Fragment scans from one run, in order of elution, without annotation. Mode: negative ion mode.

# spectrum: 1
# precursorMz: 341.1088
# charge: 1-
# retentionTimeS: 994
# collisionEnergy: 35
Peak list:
	113.0158   202
	113.9848   202
	118.9169   193
	120.0029   74
	125.1636   41
	142.9828   154
	143.9893   149
	160.9707   72
	162.0363   66
	178.9211   1000
	179.8683   561
	225.9942   27
	257.8358   23
	298.1922   27
$$$$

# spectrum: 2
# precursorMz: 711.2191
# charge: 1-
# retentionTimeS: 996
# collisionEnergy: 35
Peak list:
	334.3105   65
	370.1859   154
	541.5980   283
	549.7341   82
	550.5151   96
	597.5870   165
	615.1577   264
	627.9560   103
	665.1387   186
	666.1724   1000
	667.8433   45
	675.7877   182
	680.1034   295
	691.2136   179
$$$$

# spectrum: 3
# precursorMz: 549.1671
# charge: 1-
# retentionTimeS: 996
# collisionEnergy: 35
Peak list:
	503.2036   1000
$$$$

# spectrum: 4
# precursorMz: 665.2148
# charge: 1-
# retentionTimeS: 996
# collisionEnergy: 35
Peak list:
	221.0256   65
	281.0516   20
	322.3972   13
	323.1147   49
	341.1215   247
	383.1602   1000
	425.1213   11
	443.0425   172
	485.1758   296
	503.0742   41
	545.2206   15
	647.3799   11
$$$$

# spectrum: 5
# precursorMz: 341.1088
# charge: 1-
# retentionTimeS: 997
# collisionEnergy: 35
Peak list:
	100.9214   54
	113.0878   133
	118.8958   54
	119.9918   139
	131.0884   124
	142.9444   211
	160.9951   213
	161.9961   144
	178.9420   1000
	180.0312   914
	222.2478   36
	254.1218   37
	295.9535   37
	303.9379   31
$$$$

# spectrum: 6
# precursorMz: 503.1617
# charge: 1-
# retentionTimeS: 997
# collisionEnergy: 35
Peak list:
	143.0896   51
	160.9377   174
	178.9269   1000
	221.1000   806
	250.7323   28
	280.8293   92
	311.0479   90
	323.1603   293
	341.0517   198
	383.1659   56
	420.0564   32
	428.5069   25
	457.1011   219
	466.9619   130
$$$$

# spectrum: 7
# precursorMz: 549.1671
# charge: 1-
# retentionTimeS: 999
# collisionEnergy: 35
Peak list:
	503.2216   1000
$$$$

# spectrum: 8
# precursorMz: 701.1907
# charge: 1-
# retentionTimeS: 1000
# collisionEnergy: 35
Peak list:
	341.1259   30
	383.1923   25
	412.7064   11
	443.0908   25
	444.1220   14
	485.2642   13
	503.2181   22
	539.6631   17
	540.3020   11
	541.3334   24
	665.2927   1000
	666.3267   664
	667.3382   224
$$$$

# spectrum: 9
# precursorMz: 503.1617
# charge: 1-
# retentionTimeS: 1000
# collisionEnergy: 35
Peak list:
	160.9384   313
	178.9912   1000
	221.0745   984
	263.2247   41
	311.2056   79
	323.0480   303
	341.0299   258
	384.9352   109
	428.8195   32
	443.2837   49
	457.1559   95
	467.1126   57
	476.3364   42
	485.1438   53
$$$$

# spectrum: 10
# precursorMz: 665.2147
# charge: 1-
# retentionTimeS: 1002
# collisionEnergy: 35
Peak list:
	221.1298   27
	250.8295   27
	281.0404   11
	305.1465   12
	323.1666   50
	341.1003   269
	383.2496   1000
	442.8563   198
	485.2162   308
	502.9828   12
	545.2620   23
	597.6663   20
$$$$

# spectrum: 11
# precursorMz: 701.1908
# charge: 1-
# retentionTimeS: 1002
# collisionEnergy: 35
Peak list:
	341.1224   23
	383.3480   22
	442.9824   26
	443.9918   12
	485.0518   23
	503.1668   28
	540.3105   17
	541.1526   18
	665.2461   1000
	666.2991   579
	667.2871   232
$$$$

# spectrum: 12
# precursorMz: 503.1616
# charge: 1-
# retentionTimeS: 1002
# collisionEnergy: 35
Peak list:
	143.1540   43
	161.0458   149
	178.9930   1000
	221.0794   607
	263.1751   40
	280.1894   44
	281.0052   59
	311.2904   46
	323.2146   583
	341.1967   265
	455.1575   38
	457.1468   151
	467.0556   154
	485.4765   43
$$$$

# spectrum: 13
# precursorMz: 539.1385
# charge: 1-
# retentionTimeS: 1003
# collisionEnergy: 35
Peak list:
	178.8251   18
	322.8995   14
	341.0509   69
	377.2126   55
	388.7952   32
	411.0789   13
	503.1815   1000
	530.0844   41
$$$$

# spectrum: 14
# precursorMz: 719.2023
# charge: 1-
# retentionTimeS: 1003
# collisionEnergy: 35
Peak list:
	335.2957   63
	377.0685   59
	437.2115   869
	496.0699   1000
	497.3220   306
	556.1931   233
	557.3148   322
	614.9423   112
	623.2031   51
	634.8875   59
	666.9573   130
	673.0674   83
	680.6546   44
	701.5519   88
$$$$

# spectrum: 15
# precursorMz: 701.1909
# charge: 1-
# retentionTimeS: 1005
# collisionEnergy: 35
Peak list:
	341.1722   16
	343.1299   10
	383.2729   27
	442.9883   24
	485.1297   11
	503.3042   23
	539.3406   14
	540.2839   19
	541.2904   45
	665.2750   1000
	666.2177   683
	667.3786   218
$$$$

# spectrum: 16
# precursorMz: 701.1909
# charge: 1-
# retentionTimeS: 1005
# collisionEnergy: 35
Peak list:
	325.6730   104
	503.0364   167
	538.9625   118
	665.4721   745
	666.4691   1000
$$$$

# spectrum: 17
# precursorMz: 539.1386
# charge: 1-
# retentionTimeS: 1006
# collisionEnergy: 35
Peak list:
	179.0060   12
	197.1864   10
	341.0344   20
	377.2389   105
	493.0010   59
	503.2918   1000
$$$$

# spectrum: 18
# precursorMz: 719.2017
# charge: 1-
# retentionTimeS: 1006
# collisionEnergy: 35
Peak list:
	377.1430   522
	436.9750   1000
	496.3384   628
	497.0928   597
	539.1921   422
	556.2911   284
	557.1775   235
	573.3953   510
	586.9899   161
	615.2141   225
	629.2570   458
	681.0275   319
	682.8949   158
	700.7997   172
$$$$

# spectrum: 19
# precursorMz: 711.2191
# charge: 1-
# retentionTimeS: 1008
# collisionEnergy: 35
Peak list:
	369.1547   14
	548.3324   21
	665.3193   1000
$$$$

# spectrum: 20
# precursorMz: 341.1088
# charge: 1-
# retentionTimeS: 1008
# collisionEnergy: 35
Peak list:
	100.9964   71
	113.0181   185
	118.9694   154
	125.0445   43
	130.8594   71
	142.9833   158
	148.9441   42
	160.9481   228
	178.9978   1000
	280.9457   21
$$$$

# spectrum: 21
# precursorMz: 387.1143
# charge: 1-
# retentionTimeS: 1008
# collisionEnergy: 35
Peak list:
	341.1413   1000
$$$$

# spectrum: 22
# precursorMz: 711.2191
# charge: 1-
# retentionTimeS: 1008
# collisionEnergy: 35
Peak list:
	352.9741   25
	370.8837   84
	384.0945   101
	408.0564   53
	539.2358   28
	578.2574   28
	582.4317   35
	595.2910   36
	615.2418   90
	629.2371   50
	666.4504   302
	667.3517   1000
	668.4517   167
	698.2933   44
$$$$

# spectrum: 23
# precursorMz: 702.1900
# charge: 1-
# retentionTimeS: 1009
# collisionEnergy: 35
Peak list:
	340.9855   16
	383.2307   17
	442.9240   26
	503.0352   17
	504.0875   12
	539.1174   35
	540.1943   10
	665.2379   1000
	666.2753   321
$$$$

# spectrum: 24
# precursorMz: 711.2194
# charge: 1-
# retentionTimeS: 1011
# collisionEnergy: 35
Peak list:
	424.2365   13
	579.2156   11
	656.8837   24
	665.2305   1000
	672.8303   15
	689.8054   35
$$$$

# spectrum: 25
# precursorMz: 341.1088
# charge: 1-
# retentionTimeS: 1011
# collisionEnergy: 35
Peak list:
	100.9853   35
	112.8788   155
	118.9404   147
	124.9561   29
	130.8995   83
	142.9252   212
	148.9760   49
	161.0616   215
	178.9474   1000
	281.0319   26
$$$$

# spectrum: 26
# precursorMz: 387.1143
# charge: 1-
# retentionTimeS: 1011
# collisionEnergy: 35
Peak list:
	341.1559   1000
$$$$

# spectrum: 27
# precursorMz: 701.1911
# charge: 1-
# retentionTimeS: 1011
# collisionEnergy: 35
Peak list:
	341.0178   20
	383.2755   15
	442.9731   27
	503.0541   23
	539.1542   38
	665.2812   1000
	666.3482   297
$$$$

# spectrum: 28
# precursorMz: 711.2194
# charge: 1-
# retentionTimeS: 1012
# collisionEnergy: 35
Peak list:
	346.2852   113
	357.2850   133
	369.8937   292
	503.2801   54
	539.3900   97
	583.0671   120
	595.2523   206
	621.1443   38
	666.5186   382
	667.3581   1000
	669.2700   324
	677.1668   211
	695.2961   340
$$$$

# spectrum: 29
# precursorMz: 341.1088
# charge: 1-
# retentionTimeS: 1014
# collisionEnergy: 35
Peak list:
	100.9249   41
	112.9644   187
	118.9673   160
	124.9877   29
	130.8691   42
	142.9999   169
	149.0514   46
	161.0064   202
	178.9050   1000
	280.8969   23
$$$$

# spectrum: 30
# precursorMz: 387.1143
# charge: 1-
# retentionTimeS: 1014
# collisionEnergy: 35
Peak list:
	341.1621   1000
$$$$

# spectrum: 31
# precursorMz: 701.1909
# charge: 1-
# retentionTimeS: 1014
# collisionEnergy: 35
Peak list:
	341.0572   14
	383.2058   28
	443.1315   23
	485.1385   14
	503.1152   28
	539.1727   29
	665.2343   1000
$$$$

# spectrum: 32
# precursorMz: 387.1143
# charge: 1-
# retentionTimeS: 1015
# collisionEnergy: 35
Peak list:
	341.2227   168
	342.2083   1000
$$$$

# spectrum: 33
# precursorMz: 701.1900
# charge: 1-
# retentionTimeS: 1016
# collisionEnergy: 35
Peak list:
	341.0801   17
	383.2269   22
	442.8535   35
	485.2416   16
	502.9989   19
	539.2014   26
	665.3549   1000
$$$$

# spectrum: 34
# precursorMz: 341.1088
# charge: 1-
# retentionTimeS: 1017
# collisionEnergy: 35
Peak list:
	101.0662   66
	113.0154   304
	113.9131   77
	119.9871   119
	142.9931   67
	144.0130   107
	161.1725   58
	162.0121   106
	179.0188   1000
	179.9873   608
	207.1638   44
	215.1525   49
	256.8553   27
	266.2173   25
$$$$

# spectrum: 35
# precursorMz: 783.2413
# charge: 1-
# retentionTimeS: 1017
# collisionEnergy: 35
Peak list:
	665.3397   1000
$$$$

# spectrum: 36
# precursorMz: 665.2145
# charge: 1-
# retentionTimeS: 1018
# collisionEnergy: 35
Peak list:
	221.1309   39
	323.1100   61
	341.0050   353
	342.0005   92
	383.2259   1000
	384.1896   442
	412.7269   59
	442.8937   219
	443.9800   74
	485.0870   238
	486.2012   172
	502.9940   62
	504.1017   24
	598.3854   57
$$$$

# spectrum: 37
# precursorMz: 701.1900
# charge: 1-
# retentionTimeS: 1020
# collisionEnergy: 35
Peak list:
	341.1113   19
	383.2361   18
	442.9962   36
	503.0392   18
	539.2283   28
	665.2122   1000
$$$$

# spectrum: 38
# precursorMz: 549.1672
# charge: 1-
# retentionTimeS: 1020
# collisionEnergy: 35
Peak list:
	503.2226   1000
$$$$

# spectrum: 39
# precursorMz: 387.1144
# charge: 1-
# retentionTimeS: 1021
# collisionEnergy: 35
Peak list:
	341.2698   140
	342.2059   1000
$$$$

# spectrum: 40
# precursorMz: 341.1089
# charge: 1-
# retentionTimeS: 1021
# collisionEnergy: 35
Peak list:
	100.9750   74
	112.9512   327
	113.9224   70
	118.8809   210
	120.0386   65
	131.0538   118
	131.9915   47
	143.0105   299
	144.0096   111
	161.0138   191
	161.9821   121
	178.9747   1000
	179.9937   676
	305.9713   45
$$$$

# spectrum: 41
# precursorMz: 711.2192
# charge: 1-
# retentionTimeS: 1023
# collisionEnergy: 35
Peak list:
	370.2145   53
	537.1180   56
	664.7015   22
	665.4539   800
	666.2534   1000
	668.4724   101
	691.2552   119
$$$$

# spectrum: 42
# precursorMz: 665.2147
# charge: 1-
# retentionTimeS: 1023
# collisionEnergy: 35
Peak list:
	178.9300   13
	221.0179   28
	281.0692   19
	321.2865   13
	322.9599   48
	341.0618   401
	383.2637   1000
	442.9055   197
	485.2889   375
	502.8746   33
$$$$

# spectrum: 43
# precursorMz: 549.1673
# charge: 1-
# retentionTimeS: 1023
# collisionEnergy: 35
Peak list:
	503.2833   1000
$$$$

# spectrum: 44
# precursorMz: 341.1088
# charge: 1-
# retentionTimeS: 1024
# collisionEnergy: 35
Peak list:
	100.9643   61
	102.0714   45
	112.9572   282
	113.9874   93
	120.0061   36
	130.8968   115
	142.9099   101
	143.9662   130
	161.0106   205
	162.0459   130
	178.8955   1000
	179.9792   673
	282.2038   39
	323.8982   58
$$$$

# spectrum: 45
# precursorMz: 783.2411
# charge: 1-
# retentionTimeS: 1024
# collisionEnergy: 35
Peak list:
	665.2870   1000
$$$$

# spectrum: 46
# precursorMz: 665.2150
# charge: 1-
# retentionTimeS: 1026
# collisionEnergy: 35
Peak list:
	221.0931   49
	323.2047   59
	341.0814   325
	383.2339   1000
	412.4223   15
	443.0157   222
	485.2379   414
	503.1207   48
	545.2361   17
	619.1052   15
$$$$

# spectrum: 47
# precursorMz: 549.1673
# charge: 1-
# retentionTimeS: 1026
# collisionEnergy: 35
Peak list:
	503.2248   1000
$$$$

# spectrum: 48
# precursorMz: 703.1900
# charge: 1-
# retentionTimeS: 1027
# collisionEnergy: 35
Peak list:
	341.1908   25
	383.2268   28
	442.9698   23
	485.2531   13
	502.9917   37
	540.2920   11
	541.2061   28
	665.2634   1000
	666.2629   712
	667.2745   263
$$$$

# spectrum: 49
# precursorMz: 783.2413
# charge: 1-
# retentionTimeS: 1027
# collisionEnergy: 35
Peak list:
	665.3233   1000
$$$$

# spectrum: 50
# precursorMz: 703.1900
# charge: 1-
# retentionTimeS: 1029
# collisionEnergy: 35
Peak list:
	340.9822   36
	383.2518   25
	442.9265   39
	485.2227   15
	502.9175   37
	539.2502   10
	540.2175   22
	541.2496   41
	665.2556   1000
	666.2724   640
	667.3973   245
$$$$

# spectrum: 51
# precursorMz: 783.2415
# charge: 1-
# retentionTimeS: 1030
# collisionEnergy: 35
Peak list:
	440.9680   23
	665.2444   1000
	665.8528   12
$$$$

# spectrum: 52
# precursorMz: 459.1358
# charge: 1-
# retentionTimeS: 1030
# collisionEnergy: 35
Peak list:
	333.2903   118
	361.2571   255
	369.0163   159
	396.2741   398
	399.9858   118
	402.6709   1000
	411.0851   334
	415.2130   223
	441.0932   737
$$$$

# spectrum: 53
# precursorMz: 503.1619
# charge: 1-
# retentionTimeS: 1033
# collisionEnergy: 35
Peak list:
	142.8976   99
	160.9990   197
	179.0136   1000
	221.0571   453
	251.0267   68
	277.2137   64
	280.9774   41
	323.2217   392
	341.0237   278
	418.6606   54
	430.7686   44
	457.2484   181
	467.0765   362
	485.1618   151
$$$$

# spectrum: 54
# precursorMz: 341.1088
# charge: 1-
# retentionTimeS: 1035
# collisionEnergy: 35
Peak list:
	100.8827   78
	112.9695   186
	118.8682   147
	124.9235   14
	130.9432   76
	143.0222   177
	148.9853   30
	160.9607   225
	178.9697   1000
	280.8530   15
$$$$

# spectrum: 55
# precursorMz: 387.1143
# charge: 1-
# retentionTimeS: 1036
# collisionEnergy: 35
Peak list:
	341.1479   1000
$$$$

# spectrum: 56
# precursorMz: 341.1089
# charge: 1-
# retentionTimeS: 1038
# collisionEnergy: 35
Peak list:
	100.9179   72
	112.8956   168
	118.9130   170
	124.9697   23
	130.8461   77
	142.9950   228
	148.9917   33
	160.9753   172
	178.9910   1000
	280.9659   45
	306.0878   11
$$$$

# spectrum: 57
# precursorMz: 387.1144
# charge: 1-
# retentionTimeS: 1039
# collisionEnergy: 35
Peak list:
	341.1363   1000
$$$$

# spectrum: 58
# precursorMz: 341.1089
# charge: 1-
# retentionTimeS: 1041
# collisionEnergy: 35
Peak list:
	100.9897   72
	112.9391   201
	118.8518   167
	124.9200   32
	130.8754   78
	143.0453   187
	148.9905   34
	160.9752   194
	178.9059   1000
	280.7266   25
$$$$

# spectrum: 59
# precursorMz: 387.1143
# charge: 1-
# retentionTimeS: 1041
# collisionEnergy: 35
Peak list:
	341.1596   1000
$$$$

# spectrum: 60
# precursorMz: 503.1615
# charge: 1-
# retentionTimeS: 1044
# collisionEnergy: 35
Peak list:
	143.1586   122
	159.0195   34
	161.0414   278
	178.9505   1000
	221.0237   741
	251.0976   36
	262.8459   36
	323.1288   251
	341.1397   349
	384.9565   55
	457.1158   133
	458.2245   32
	466.9356   143
	484.9441   65
$$$$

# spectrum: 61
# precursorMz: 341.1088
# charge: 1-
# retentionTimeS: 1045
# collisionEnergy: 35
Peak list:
	100.9000   80
	112.9767   109
	113.9448   76
	131.0273   125
	143.0367   207
	144.0462   98
	160.9243   183
	162.0348   155
	178.9034   1000
	180.0343   830
	219.9587   49
	235.0410   41
	296.0305   47
	311.8698   41
$$$$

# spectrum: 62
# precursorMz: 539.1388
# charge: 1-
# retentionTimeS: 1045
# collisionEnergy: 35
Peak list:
	178.9865   15
	341.1959   19
	368.2221   19
	377.1714   142
	455.1763   20
	492.8989   20
	503.2103   1000
$$$$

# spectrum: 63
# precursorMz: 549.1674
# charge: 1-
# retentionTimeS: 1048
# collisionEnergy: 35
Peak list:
	503.3075   1000
$$$$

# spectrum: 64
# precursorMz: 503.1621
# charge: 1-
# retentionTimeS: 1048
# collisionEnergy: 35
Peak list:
	142.9662   45
	148.8787   26
	161.0282   176
	178.9819   1000
	221.1181   343
	323.1762   206
	341.0869   193
	401.0538   30
	443.2082   15
	454.2968   14
	456.8860   114
	467.1736   133
	479.9243   36
	485.0216   23
$$$$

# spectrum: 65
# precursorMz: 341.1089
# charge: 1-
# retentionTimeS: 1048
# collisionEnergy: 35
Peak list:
	112.9545   202
	113.8844   93
	118.8718   120
	131.0194   35
	132.0439   81
	143.0132   140
	143.9715   94
	149.1268   47
	161.0782   140
	179.0345   1000
	179.9222   489
	281.8820   43
	298.2193   37
	324.1410   94
$$$$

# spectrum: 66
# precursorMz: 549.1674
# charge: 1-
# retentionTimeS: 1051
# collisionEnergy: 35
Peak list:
	503.2293   1000
$$$$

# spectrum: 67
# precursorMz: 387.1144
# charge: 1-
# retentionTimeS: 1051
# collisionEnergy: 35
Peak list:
	341.3642   179
	342.1111   1000
$$$$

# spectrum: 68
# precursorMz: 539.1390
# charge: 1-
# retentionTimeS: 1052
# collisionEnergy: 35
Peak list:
	323.1354   12
	340.9665   33
	377.0356   89
	383.2225   12
	386.9724   10
	455.1063   12
	493.0324   14
	503.2484   1000
$$$$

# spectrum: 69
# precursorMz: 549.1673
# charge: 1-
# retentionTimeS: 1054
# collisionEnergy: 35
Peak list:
	503.2028   1000
$$$$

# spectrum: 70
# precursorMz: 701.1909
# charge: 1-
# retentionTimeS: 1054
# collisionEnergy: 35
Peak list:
	341.0291   37
	383.1367   28
	443.0460   31
	444.0284   11
	485.2487   16
	503.0396   26
	504.0031   19
	540.3379   22
	541.1893   37
	665.3351   1000
	666.2623   714
	667.2886   253
$$$$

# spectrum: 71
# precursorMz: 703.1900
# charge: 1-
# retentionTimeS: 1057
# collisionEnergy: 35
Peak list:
	341.1389   33
	383.2460   18
	442.8969   42
	485.1318   13
	503.0142   21
	540.2070   18
	541.1297   37
	665.2673   1000
	666.2792   571
	667.3123   248
$$$$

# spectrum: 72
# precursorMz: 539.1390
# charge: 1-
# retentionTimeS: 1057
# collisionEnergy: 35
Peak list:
	179.1936   13
	341.0757   37
	377.2943   108
	493.1213   26
	503.2910   1000
$$$$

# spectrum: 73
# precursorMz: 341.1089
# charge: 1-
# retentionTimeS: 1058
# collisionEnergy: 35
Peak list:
	100.9059   67
	112.8777   382
	113.9136   227
	118.8945   288
	119.9761   56
	131.1246   96
	142.8914   289
	144.0447   95
	148.9041   76
	161.0314   232
	162.0274   317
	178.9977   1000
	179.9258   818
	194.9819   73
$$$$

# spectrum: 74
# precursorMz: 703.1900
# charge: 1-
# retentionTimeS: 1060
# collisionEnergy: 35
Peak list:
	341.0298   23
	383.2676   25
	442.9117   28
	444.0058   13
	485.0173   15
	503.0190   29
	504.1168   11
	539.1973   13
	540.2673   14
	541.2490   28
	665.2926   1000
	666.2714   768
	667.3107   226
$$$$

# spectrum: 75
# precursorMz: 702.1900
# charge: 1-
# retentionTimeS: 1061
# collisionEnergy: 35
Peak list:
	341.0093   19
	383.1675   24
	442.8743   20
	444.0391   11
	485.1261   11
	503.1016   27
	504.1063   12
	539.0923   41
	665.2770   1000
	666.3196   472
$$$$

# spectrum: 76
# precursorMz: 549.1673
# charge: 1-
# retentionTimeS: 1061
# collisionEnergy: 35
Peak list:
	503.3093   375
	504.2874   1000
$$$$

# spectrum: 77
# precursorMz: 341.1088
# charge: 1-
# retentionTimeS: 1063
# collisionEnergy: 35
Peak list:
	100.9175   51
	112.9447   160
	118.9859   137
	124.9929   13
	130.9626   89
	142.9416   192
	149.0338   30
	160.9041   180
	179.0116   1000
	281.1221   16
$$$$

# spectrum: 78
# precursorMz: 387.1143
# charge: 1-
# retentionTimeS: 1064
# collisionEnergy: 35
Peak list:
	341.1374   1000
$$$$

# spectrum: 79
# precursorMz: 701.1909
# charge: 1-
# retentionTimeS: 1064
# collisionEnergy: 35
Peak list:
	341.0797   15
	383.2471   21
	443.1024   16
	503.0529   25
	539.1257   41
	665.2576   1000
	666.2651   363
$$$$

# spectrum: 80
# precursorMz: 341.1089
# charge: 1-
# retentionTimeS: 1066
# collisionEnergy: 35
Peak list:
	100.9909   80
	113.0227   201
	119.0079   161
	124.9593   23
	130.8451   80
	143.0134   209
	148.9362   38
	161.0282   265
	178.9667   1000
	280.9473   27
$$$$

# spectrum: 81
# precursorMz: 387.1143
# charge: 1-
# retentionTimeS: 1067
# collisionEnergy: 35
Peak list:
	341.1570   1000
$$$$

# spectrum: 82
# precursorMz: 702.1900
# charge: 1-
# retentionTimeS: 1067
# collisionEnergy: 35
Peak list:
	340.9355   17
	383.2129   13
	443.0182   26
	485.1612   10
	502.9956   25
	539.0865   40
	540.2147   10
	665.2584   1000
	666.2828   327
$$$$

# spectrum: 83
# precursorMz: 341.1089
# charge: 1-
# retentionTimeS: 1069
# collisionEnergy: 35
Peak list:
	100.9343   62
	112.9989   215
	118.9312   136
	124.9034   25
	130.9207   59
	143.0484   230
	148.9790   40
	160.8996   218
	178.9853   1000
	280.8628   39
	297.0736   11
$$$$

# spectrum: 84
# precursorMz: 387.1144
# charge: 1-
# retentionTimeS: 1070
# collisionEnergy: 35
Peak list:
	341.2214   1000
$$$$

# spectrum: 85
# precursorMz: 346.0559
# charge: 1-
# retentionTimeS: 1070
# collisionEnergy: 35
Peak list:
	134.0422   29
	150.9281   116
	193.0066   44
	195.9186   11
	211.0362   1000
	285.2158   12
	299.9955   10
$$$$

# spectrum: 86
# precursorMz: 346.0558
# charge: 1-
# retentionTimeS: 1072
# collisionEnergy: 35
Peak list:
	134.1171   32
	138.9514   23
	151.0014   107
	186.0497   15
	193.1046   36
	210.9688   1000
	231.2602   14
$$$$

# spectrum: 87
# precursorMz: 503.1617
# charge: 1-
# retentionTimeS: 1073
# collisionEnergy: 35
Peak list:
	160.9567   130
	178.9991   1000
	221.1266   786
	280.9291   119
	305.3513   37
	323.1826   695
	341.0489   375
	347.1890   36
	370.8582   22
	411.3007   30
	456.9227   31
	465.0677   34
	467.0215   143
	485.2498   127
$$$$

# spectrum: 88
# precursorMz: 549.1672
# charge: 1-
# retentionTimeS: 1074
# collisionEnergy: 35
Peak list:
	503.3170   237
	504.2365   1000
$$$$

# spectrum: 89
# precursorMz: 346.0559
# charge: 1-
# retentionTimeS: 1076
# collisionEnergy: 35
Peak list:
	139.0717   24
	151.0009   77
	193.1142   49
	210.9248   1000
	213.9439   26
	328.1042   12
$$$$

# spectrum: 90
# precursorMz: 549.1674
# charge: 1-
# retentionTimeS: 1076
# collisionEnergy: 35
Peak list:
	503.3238   1000
$$$$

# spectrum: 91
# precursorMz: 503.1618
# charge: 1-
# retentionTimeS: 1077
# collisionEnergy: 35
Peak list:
	160.9715   161
	179.0042   1000
	221.0323   853
	280.8390   68
	323.1678   428
	341.0359   302
	359.1019   34
	385.3910   38
	418.9983   45
	430.9896   61
	443.2218   49
	457.0965   55
	466.9950   237
	493.5980   49
$$$$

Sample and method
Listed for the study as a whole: food metagenome, blank sample
Acquired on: LTQ-FT (Thermo Fisher Scientific)
Sample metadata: organism: food metagenome; food: Tofu
Study: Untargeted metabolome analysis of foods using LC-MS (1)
